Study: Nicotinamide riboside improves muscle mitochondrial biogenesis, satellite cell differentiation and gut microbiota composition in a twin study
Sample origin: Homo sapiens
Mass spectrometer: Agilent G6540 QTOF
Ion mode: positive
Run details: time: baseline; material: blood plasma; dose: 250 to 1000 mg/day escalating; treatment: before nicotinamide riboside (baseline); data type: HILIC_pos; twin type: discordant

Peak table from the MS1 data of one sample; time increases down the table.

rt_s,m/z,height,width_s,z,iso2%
389,289.296,4.2e2,4,-,-
390,147.983,5.8e2,11,-,-
390,1408.033,5.3e2,4,-,-
390,382.993,5.2e2,6,-,-
390,757.967,4.1e2,10,-,-
390,887.011,4.0e2,6,-,-
390,513.419,3.8e2,15,-,-
390,487.948,1.1e3,17,-,-
390,239.150,7.3e2,18,-,-
390,1080.989,6.8e2,13,-,-
390,381.986,6.8e2,5,-,-
390,468.092,6.0e2,10,-,-
390,453.397,5.7e2,14,-,-
390,538.081,4.4e2,5,-,-
391,736.991,9.7e2,6,-,-
391,227.175,8.9e2,16,-,-
391,225.131,6.9e2,8,-,-
391,730.977,4.9e2,7,-,-
391,256.173,4.6e2,13,-,-
392,512.416,1.2e3,64,-,-
392,199.132,1.0e3,9,-,-
392,538.539,5.2e2,23,-,-
392,469.392,4.8e2,61,-,-
392,114.091,4.8e2,13,-,-
392,494.071,6.4e2,3,-,-
392,628.496,4.0e2,10,-,-
393,867.114,1.3e3,2,1,-
393,889.095,1.3e3,2,1,-
393,70.064,1.3e3,2,-,-
393,543.087,1.0e3,3,-,-
393,115.086,9.9e2,3,-,-
393,493.065,9.0e2,2,-,-
393,566.076,9.0e2,3,-,-
393,184.145,6.7e2,12,-,-
393,912.081,5.1e2,2,-,-
393,124.038,3.7e2,4,-,-
393,116.070,1.0e3,6,-,-
393,220.068,9.0e2,2,-,-
393,155.081,5.0e2,8,-,-
393,282.280,4.5e2,5,-,-
